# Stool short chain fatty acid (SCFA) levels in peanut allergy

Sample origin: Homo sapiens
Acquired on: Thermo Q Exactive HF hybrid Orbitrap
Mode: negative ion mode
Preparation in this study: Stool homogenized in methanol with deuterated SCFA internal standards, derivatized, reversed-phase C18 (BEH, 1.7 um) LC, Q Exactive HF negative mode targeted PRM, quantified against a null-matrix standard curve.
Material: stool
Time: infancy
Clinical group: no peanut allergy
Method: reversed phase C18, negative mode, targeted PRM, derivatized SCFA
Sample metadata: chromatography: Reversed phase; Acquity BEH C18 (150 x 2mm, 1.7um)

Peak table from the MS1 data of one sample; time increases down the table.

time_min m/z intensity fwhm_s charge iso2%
4.02 189.030 3.9e4 4 - -
4.02 229.025 3.2e4 2 - -
4.02 165.019 2.5e4 7 - -
4.02 179.034 2.1e4 4 - -
4.02 179.071 2.0e4 5 - -
4.02 157.086 1.4e4 7 - -
4.02 186.043 1.2e4 3 - -
4.02 169.086 1.1e4 5 - -
4.03 191.017 1.2e4 5 - -
4.04 174.996 9.8e3 3 - -
4.06 300.902 1.7e4 13 - -
4.06 153.932 1.3e4 4 - -
4.06 378.919 1.1e4 2 - -
4.06 343.894 1.0e4 3 - -
4.06 188.023 1.2e4 2 - -
4.07 151.025 1.3e4 2 - -
4.07 164.895 1.1e4 3 - -
4.07 205.937 3.7e4 9 - -
4.07 232.879 1.3e4 4 - -
4.07 225.099 9.8e3 2 - -
4.08 184.918 4.2e4 10 - -
4.10 225.916 1.1e4 2 - -
4.10 279.861 1.1e4 6 - -
4.10 228.099 9.8e3 3 - -
4.10 265.094 1.5e4 4 - -
4.10 263.079 1.3e4 3 - -
4.10 161.893 1.0e4 5 - -
4.11 190.975 3.0e4 3 - -
4.11 310.864 2.5e4 10 - -
4.12 151.070 1.2e4 2 - -
4.12 349.938 1.3e4 6 - -
4.12 209.926 1.2e4 4 - -
4.13 196.921 2.4e4 15 - -
4.13 163.941 1.8e4 15 - -
4.13 330.900 1.2e4 5 - -
4.14 262.912 4.2e4 21 - -
4.14 328.904 2.7e4 22 - -
4.14 309.857 2.5e4 15 - -
4.14 406.847 1.9e4 13 - -
4.14 229.058 1.2e4 3 - -
4.14 305.101 1.1e4 3 - -
4.14 184.897 1.4e4 5 - -
4.14 216.853 1.3e4 2 - -
4.14 218.963 1.3e4 5 - -
4.14 179.065 1.1e4 2 - -
4.14 243.947 9.9e3 4 - -
4.14 182.899 3.6e4 21 - -
4.14 219.862 1.8e4 12 - -
4.14 162.933 1.3e4 4 - -
4.14 317.101 1.2e4 6 - -
4.14 280.825 1.1e4 5 - -
4.14 158.081 1.1e4 3 - -
4.14 161.925 1.1e4 6 - -
4.14 152.978 9.9e3 1 - -
4.15 177.844 2.9e4 21 - -
4.15 250.888 2.1e4 22 - -
4.15 160.843 1.7e4 9 - -
4.15 189.923 1.5e4 17 - -
4.15 192.052 1.3e4 4 - -
4.15 178.025 1.3e4 2 - -
4.15 238.058 1.2e4 2 - -
4.15 290.854 4.4e4 20 - -
4.15 324.859 1.5e4 7 - -
4.15 184.895 1.5e4 12 - -
4.15 229.939 1.3e4 3 - -
4.15 222.903 1.1e4 7 - -
4.16 227.794 3.4e4 20 - -
4.16 151.070 1.3e4 2 - -
4.16 279.861 1.1e4 3 - -
4.16 343.906 1.0e4 5 - -
4.16 261.851 2.4e4 24 - -
4.16 348.859 1.8e4 14 - -
4.16 291.884 1.7e4 16 - -
4.16 358.842 1.6e4 12 - -
4.16 335.891 1.1e4 2 - -
4.16 206.840 1.1e4 2 - -
4.16 219.845 1.1e4 2 - -
4.17 190.975 2.6e4 10 - -
4.17 277.877 1.4e4 16 - -
4.17 260.920 1.2e4 2 - -
4.17 213.078 1.2e4 2 - -
4.17 213.967 1.2e4 2 - -
4.17 378.846 1.1e4 6 - -
4.17 324.908 1.1e4 2 - -
4.17 174.996 1.0e4 2 - -
4.17 312.095 1.0e4 4 - -
4.17 203.844 2.7e4 18 - -
4.17 189.870 2.7e4 12 - -
4.17 331.933 1.6e4 19 - -
4.17 200.880 1.3e4 6 - -
4.17 193.932 1.2e4 8 - -
4.17 161.056 1.1e4 2 - -
4.17 225.916 1.1e4 2 - -
4.17 233.935 9.8e3 4 - -
4.18 174.886 2.5e4 28 - -
4.18 207.052 2.1e4 4 - -
4.18 253.955 1.6e4 15 - -
4.18 263.889 1.6e4 12 - -
4.18 273.919 1.5e4 11 - -
4.18 280.069 1.1e4 4 - -
